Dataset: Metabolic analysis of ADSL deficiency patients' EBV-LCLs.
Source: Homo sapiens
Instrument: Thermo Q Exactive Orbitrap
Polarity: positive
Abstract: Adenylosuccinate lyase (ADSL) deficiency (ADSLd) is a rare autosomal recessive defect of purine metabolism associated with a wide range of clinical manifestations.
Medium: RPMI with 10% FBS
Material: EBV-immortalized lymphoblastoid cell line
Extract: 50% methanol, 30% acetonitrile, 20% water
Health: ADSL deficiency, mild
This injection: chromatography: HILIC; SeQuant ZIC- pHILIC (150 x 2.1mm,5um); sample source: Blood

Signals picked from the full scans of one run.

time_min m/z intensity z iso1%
1.65 126.091 2.0e5 - -
1.65 187.097 1.7e5 - -
1.67 194.118 6.1e5 - -
1.67 213.113 5.9e5 - -
1.67 328.160 5.8e5 - -
1.67 158.081 3.8e5 - -
1.67 156.102 3.6e5 - -
1.67 174.113 2.6e5 - -
1.67 229.118 2.6e5 - -
1.67 155.070 2.2e5 - -
1.67 152.047 2.2e5 - -
1.67 187.108 2.0e5 - -
1.67 184.097 1.9e5 - -
1.67 199.108 1.5e5 - -
1.67 128.107 1.4e5 - -
1.69 139.018 9.1e5 - -
1.69 168.123 3.3e5 - -
1.69 213.094 2.8e5 - -
1.69 156.081 2.0e5 - -
1.69 164.067 2.0e5 - -
1.69 215.103 1.5e5 - -
1.69 168.066 1.4e5 - -
1.72 193.095 3.2e5 - -
1.72 831.569 1.3e5 - -
1.74 186.076 2.2e5 - -
1.74 97.991 2.0e5 - -
1.74 423.183 1.2e5 - -
1.76 242.100 7.6e5 - -
1.76 218.102 1.7e5 - -
1.76 386.378 1.6e5 - -
1.76 679.509 1.4e5 - -
1.76 172.110 1.3e5 - -
1.76 791.625 1.2e5 - -
1.76 174.076 1.2e5 - -
1.78 725.558 2.2e5 - -
1.78 401.195 1.3e5 - -
1.78 775.546 1.2e5 - -
1.78 143.118 1.0e5 - -
1.80 86.060 7.8e5 - -
1.80 141.066 7.0e5 - -
1.80 250.051 6.2e5 - -
1.80 212.085 4.6e5 - -
1.80 74.096 4.2e5 - -
1.80 212.087 3.9e5 - -
1.80 128.071 3.6e5 - -
1.80 180.044 3.4e5 - -
1.80 146.081 3.2e5 - -
1.80 111.067 2.6e5 - -
1.80 235.913 2.3e5 - -
1.80 215.094 1.7e5 - -
1.80 776.607 1.4e5 - -
1.80 212.109 1.4e5 - -
1.80 675.466 1.3e5 - -
1.80 212.180 1.1e5 - -
1.80 754.569 8.7e4 - -
1.82 315.174 3.8e5 - -
1.82 198.087 2.2e5 - -
1.82 494.347 1.7e5 - -
1.82 121.040 1.6e5 - -
1.82 387.180 1.6e5 - -
1.82 433.284 1.4e5 - -
1.82 382.201 1.2e5 - -
1.84 315.159 4.5e5 - -
1.84 445.165 2.7e5 - -
1.84 332.005 1.6e5 - -
1.84 186.124 1.5e5 - -
1.84 420.244 1.4e5 - -
1.84 146.165 1.4e5 - -
1.84 222.170 1.0e5 - -
1.86 123.040 1.8e5 - -
1.86 267.159 1.0e5 - -
1.86 123.092 9.2e4 - -
1.88 216.066 7.4e5 - -
1.88 367.336 3.5e5 1 29
1.88 109.076 1.1e5 - -
1.88 753.561 1.1e5 - -
1.88 435.214 9.3e4 - -
1.90 275.103 3.0e5 - -
1.90 252.144 1.8e5 - -
1.90 336.109 1.2e5 - -
1.90 176.071 1.2e5 - -
1.90 211.169 8.8e4 - -
1.93 157.170 4.8e5 - -
1.93 344.035 2.3e5 - -
1.93 107.070 1.2e5 - -
1.93 280.163 1.2e5 - -
1.93 352.132 1.2e5 - -
1.93 497.343 9.4e4 - -
1.93 105.070 8.9e4 - -
1.95 227.128 1.2e5 - -
1.97 316.177 1.7e5 - -
1.97 334.186 1.6e5 - -
1.97 332.999 1.6e5 - -
1.97 212.063 1.4e5 - -
1.97 288.290 1.2e5 - -
1.97 371.327 1.2e5 - -
1.97 109.065 1.0e5 - -
1.97 322.186 9.4e4 - -
1.99 253.155 7.3e5 - -
1.99 202.086 1.3e5 - -
1.99 345.231 1.2e5 - -
1.99 101.107 1.2e5 - -
1.99 125.096 9.9e4 - -
1.99 95.086 9.5e4 - -
1.99 258.170 9.3e4 - -
1.99 139.112 9.3e4 - -
1.99 276.159 8.0e4 - -
2.01 243.183 2.8e5 - -
2.01 148.112 2.5e5 - -
2.01 252.997 2.4e5 - -
2.01 200.165 1.8e5 - -
2.01 227.147 1.7e5 - -
2.01 164.074 1.6e5 - -
2.01 137.096 1.5e5 - -
2.01 155.070 1.5e5 - -
2.01 224.186 1.5e5 - -
2.01 316.212 1.3e5 - -
2.01 389.258 1.2e5 - -
2.01 246.116 1.2e5 - -
2.01 199.133 1.1e5 - -
2.01 292.175 1.1e5 - -
2.01 327.201 1.0e5 - -
2.01 256.154 1.0e5 - -
2.01 180.159 1.0e5 - -
2.01 696.437 1.0e5 - -
2.01 149.096 9.8e4 - -
2.01 248.150 9.0e4 - -
2.01 107.086 8.6e4 - -
2.01 182.081 8.4e4 - -
2.01 151.112 8.4e4 - -
2.01 258.134 8.0e4 - -
2.03 282.279 3.1e5 - -
2.03 278.160 1.7e5 - -
2.03 235.154 1.2e5 - -
2.03 199.097 8.5e4 - -
2.03 324.202 8.1e4 - -
2.05 302.196 4.3e5 - -
2.07 300.290 4.1e5 - -
2.07 196.112 1.2e5 - -
2.07 237.170 1.0e5 - -
2.09 216.159 1.1e5 - -
2.09 186.124 1.0e5 - -
2.13 275.137 1.4e5 - -
2.13 254.158 1.2e5 - -
2.16 198.149 9.9e4 - -
2.16 202.144 8.9e4 - -
2.16 150.091 8.6e4 - -
2.18 210.170 1.4e5 - -
2.18 229.142 1.3e5 - -
2.18 301.293 1.1e5 - -
2.18 74.060 1.1e5 - -
2.18 202.123 9.1e4 - -
2.18 275.258 9.1e4 - -
2.18 172.170 9.0e4 - -
2.18 272.258 8.9e4 - -
2.18 337.177 8.4e4 - -
2.18 196.133 8.3e4 - -
2.20 152.107 3.4e5 - -
2.20 72.044 2.1e5 - -
2.20 212.149 1.9e5 - -
2.20 182.118 1.5e5 - -
2.20 192.160 1.2e5 - -
2.20 219.142 1.1e5 - -
2.22 133.086 1.6e5 - -
2.22 298.274 1.6e5 - -
2.22 215.103 8.4e4 - -
2.22 217.155 8.0e4 - -
2.22 131.090 7.9e4 - -
2.26 177.063 1.9e5 - -
2.26 163.123 1.6e5 - -
2.26 156.085 1.1e5 - -
2.26 84.044 9.3e4 - -
2.28 110.060 3.9e5 - -
2.28 139.018 3.1e5 - -
2.28 225.135 3.0e5 - -
2.28 162.128 2.8e5 - -
2.28 208.133 2.7e5 - -
2.28 108.081 2.6e5 - -
2.28 242.100 2.2e5 - -
2.28 247.167 1.9e5 - -
2.28 212.106 1.3e5 - -
2.28 162.113 1.2e5 - -
2.28 123.040 1.1e5 - -
2.28 183.113 1.0e5 - -
2.28 123.050 1.0e5 - -
2.28 109.065 9.0e4 - -
2.28 178.086 7.9e4 - -
2.28 203.103 7.9e4 - -
2.30 168.123 7.9e5 - -
2.30 271.075 7.3e5 1 13
2.30 170.118 4.7e5 1 17
2.30 152.071 4.2e5 - -
2.30 131.118 3.8e5 - -
2.30 173.078 3.7e5 - -
2.30 192.069 2.8e5 - -
2.30 188.128 2.7e5 - -
2.30 144.066 2.4e5 - -
2.30 124.076 2.3e5 - -
2.30 174.055 1.8e5 - -
2.30 133.076 1.7e5 - -
2.30 89.060 1.5e5 - -
2.30 296.918 1.4e5 - -
2.30 210.111 1.3e5 - -
2.30 271.115 1.2e5 - -
2.30 208.154 1.1e5 - -
2.30 189.095 8.5e4 - -
2.30 219.098 8.2e4 - -
2.32 234.918 4.2e5 - -
2.32 274.910 2.4e5 - -
2.32 256.059 1.1e5 - -
2.32 123.059 9.9e4 - -
2.32 296.052 9.8e4 - -
2.32 97.991 9.6e4 - -
2.34 276.196 2.0e5 - -
2.34 90.055 1.0e5 - -
2.34 123.069 8.1e4 - -
2.34 340.882 8.1e4 - -
2.36 168.946 4.0e5 - -
2.38 177.055 8.9e4 - -
2.41 358.050 9.1e4 - -
2.43 406.203 1.2e5 - -
2.45 215.125 5.9e5 - -
2.45 273.167 5.2e5 - -
2.45 332.185 3.4e5 - -
2.45 354.285 2.5e5 - -
2.45 452.395 2.5e5 - -
2.45 229.141 2.4e5 - -
2.45 380.337 2.4e5 - -
2.45 257.136 1.4e5 - -
2.45 250.988 1.3e5 - -
2.45 188.958 1.1e5 - -
2.45 117.091 1.0e5 - -
2.45 200.201 9.9e4 - -
2.45 106.086 8.2e4 - -
2.47 271.166 2.4e5 - -
2.47 526.431 1.9e5 - -
2.47 120.102 1.9e5 - -
2.47 496.421 1.8e5 - -
2.47 189.110 1.5e5 - -
2.47 235.154 1.4e5 - -
2.47 105.954 1.2e5 - -
2.47 237.170 1.1e5 - -
2.47 813.683 9.8e4 - -
2.47 570.457 9.5e4 - -
2.47 425.366 9.3e4 - -
2.47 89.079 8.6e4 - -
2.47 251.164 8.6e4 - -
2.47 360.048 8.5e4 - -
2.49 394.353 4.0e5 - -
2.49 408.368 2.7e5 - -
2.49 205.108 2.6e5 - -
2.49 383.217 1.8e5 - -
2.49 264.159 1.1e5 - -
2.49 190.957 9.6e4 - -
2.51 405.200 6.1e5 - -
2.51 249.135 4.2e5 1 14
2.51 251.175 1.6e5 - -
2.51 336.311 1.4e5 - -
2.51 780.634 1.3e5 1 56
2.51 540.447 9.7e4 - -
2.51 109.076 9.3e4 - -
2.51 252.189 9.2e4 - -
2.51 237.196 8.4e4 - -
2.53 190.098 7.6e5 - -
2.53 102.091 6.4e5 - -
2.53 151.123 6.0e5 - -
2.53 98.071 5.7e5 - -
2.53 313.176 5.1e5 - -
2.53 125.107 4.4e5 - -
2.53 244.191 4.2e5 - -
2.53 270.181 4.1e5 - -
2.53 123.092 3.9e5 - -
2.53 208.108 3.5e5 - -
2.53 240.171 3.4e5 - -
2.53 193.134 3.1e5 - -
2.53 151.032 3.0e5 - -
2.53 295.166 2.7e5 - -
2.53 335.158 2.5e5 - -
2.53 237.911 2.4e5 - -
2.53 364.342 2.2e5 - -
2.53 191.093 2.1e5 - -
2.53 254.140 2.1e5 - -
2.53 147.055 1.6e5 - -
2.53 262.144 1.6e5 - -
2.53 338.161 1.5e5 - -
2.53 512.416 1.4e5 - -
2.53 439.382 1.4e5 - -
2.53 286.201 1.4e5 - -
2.53 251.139 1.3e5 - -
2.53 273.134 1.3e5 - -
2.53 209.092 1.2e5 - -
2.53 190.111 1.2e5 - -
2.53 288.253 1.2e5 - -
2.53 101.080 8.0e4 - -
2.55 306.181 8.8e5 - -
2.55 228.123 7.4e5 - -
2.55 127.087 5.8e5 - -
2.55 358.207 5.8e5 - -
2.55 524.371 5.3e5 - -
2.55 280.165 4.9e5 - -
2.55 256.165 4.7e5 - -
2.55 482.324 4.0e5 - -
2.55 226.180 3.8e5 - -
2.55 237.123 3.8e5 - -
2.55 522.355 3.3e5 - -
2.55 198.149 3.3e5 - -
2.55 191.082 2.8e5 - -
2.55 252.159 2.7e5 - -
2.55 208.119 2.6e5 - -
2.55 111.055 2.6e5 - -
2.55 242.284 2.5e5 - -
2.55 337.177 2.4e5 - -
2.55 120.066 2.4e5 - -
2.55 466.329 2.3e5 - -
2.55 148.087 2.2e5 - -
2.55 302.148 2.1e5 - -
2.55 242.138 2.0e5 - -
2.55 107.060 2.0e5 - -
2.55 256.154 1.9e5 - -
2.55 212.165 1.8e5 - -
2.55 140.107 1.7e5 - -
2.55 330.203 1.7e5 - -
2.55 238.144 1.6e5 - -
2.55 296.150 1.5e5 - -
2.55 342.202 1.5e5 - -
2.55 128.107 1.5e5 - -
2.55 280.154 1.5e5 - -
2.55 272.186 1.4e5 - -
2.55 211.144 1.3e5 - -
2.55 183.113 1.3e5 - -
2.55 240.159 1.3e5 - -
2.55 268.154 1.3e5 - -
2.55 312.193 1.3e5 - -
2.55 224.128 1.3e5 - -
2.55 260.149 1.2e5 - -
2.55 483.408 1.1e5 - -
2.57 209.102 8.8e5 - -
2.57 210.110 7.6e5 - -
2.57 314.181 7.2e5 - -
2.57 270.155 7.1e5 - -
2.57 217.155 7.0e5 - -
2.57 146.060 7.0e5 - -
2.57 160.133 6.6e5 - -
2.57 164.092 6.6e5 - -
2.57 214.253 6.2e5 - -
2.57 142.123 5.6e5 - -
2.57 158.081 5.6e5 - -
2.57 140.071 5.5e5 - -
2.57 167.082 5.2e5 - -
2.57 97.040 5.0e5 - -
2.57 253.128 4.8e5 - -
2.57 157.097 4.7e5 - -
2.57 231.170 4.5e5 - -
2.57 198.113 4.2e5 - -
2.57 232.118 4.2e5 - -
2.57 173.092 4.0e5 - -
2.57 96.044 4.0e5 - -
2.57 206.140 3.9e5 - -
2.57 176.092 3.9e5 - -
2.57 184.133 3.4e5 - -
2.57 260.186 3.3e5 - -
2.57 145.097 3.3e5 - -
2.57 154.086 3.3e5 - -
2.57 174.055 3.1e5 - -
2.57 216.123 2.9e5 - -
2.57 194.081 2.8e5 - -
2.57 185.092 2.8e5 - -
2.57 244.263 2.8e5 - -
2.57 138.055 2.8e5 - -
2.57 229.118 2.8e5 - -
2.57 200.128 2.6e5 - -
2.57 110.071 2.5e5 - -
2.57 212.128 2.4e5 - -
2.57 149.071 2.3e5 - -
2.57 217.118 2.3e5 - -
2.57 169.097 2.3e5 - -
2.57 248.150 2.3e5 - -
2.57 225.123 2.2e5 - -
2.57 102.068 2.2e5 - -
2.57 184.097 2.2e5 - -
2.57 258.170 2.1e5 - -
2.57 175.108 2.1e5 - -
2.57 246.134 1.8e5 - -
2.57 226.107 1.7e5 - -
2.57 240.123 1.7e5 - -
2.57 216.160 1.6e5 - -
2.57 214.108 1.6e5 - -
2.57 236.149 1.4e5 - -
2.57 243.134 1.3e5 - -
2.57 169.134 1.2e5 - -
2.59 263.096 8.0e5 - -
2.59 203.139 7.2e5 - -
2.59 86.060 5.9e5 - -
2.59 326.378 4.3e5 - -
2.59 147.076 3.7e5 - -
2.59 140.082 3.6e5 - -
2.59 112.087 3.5e5 - -
2.59 99.055 3.3e5 - -
2.59 162.112 3.0e5 - -
2.59 460.239 2.9e5 - -
